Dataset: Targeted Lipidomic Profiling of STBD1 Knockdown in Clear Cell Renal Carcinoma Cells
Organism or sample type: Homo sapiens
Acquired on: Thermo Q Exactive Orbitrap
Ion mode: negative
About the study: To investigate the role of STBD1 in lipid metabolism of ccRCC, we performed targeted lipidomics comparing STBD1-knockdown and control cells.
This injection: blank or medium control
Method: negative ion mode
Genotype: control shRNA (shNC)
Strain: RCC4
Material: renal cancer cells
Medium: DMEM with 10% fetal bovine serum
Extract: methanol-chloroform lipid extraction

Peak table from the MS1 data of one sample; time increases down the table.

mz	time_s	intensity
201.1492	1007	2.3e4
233.1545	1007	2.2e4
327.2178	1007	2.1e4
396.8914	1007	2.0e4
373.2234	1007	2.0e4
443.3013	1007	2.0e4
457.3177	1007	1.7e4
359.2080	1007	1.7e4
314.2422	1007	1.7e4
331.1765	1007	1.4e4
216.1320	1007	1.4e4
289.9322	1007	1.1e4
392.8565	1007	1.1e4
221.0244	1009	6.8e4
377.2731	1009	4.6e4
676.5010	1009	3.3e4
250.9815	1009	2.7e4
241.1808	1009	2.5e4
332.9221	1009	2.5e4
701.5130	1009	2.1e4
306.9378	1009	2.0e4
226.9658	1009	1.8e4
340.2365	1009	1.8e4
230.0489	1009	1.7e4
283.2282	1009	1.6e4
227.8941	1009	1.5e4
232.9316	1009	1.4e4
204.9801	1009	1.2e4
208.0976	1009	1.2e4
267.1239	1009	1.2e4
335.0518	1009	1.1e4
287.2228	1009	1.1e4
338.1976	1010	5.0e4
371.9010	1010	4.3e4
299.2594	1010	3.2e4
453.9265	1010	3.1e4
317.9516	1010	3.0e4
344.1357	1010	3.0e4
228.1603	1010	2.0e4
227.0923	1010	2.0e4
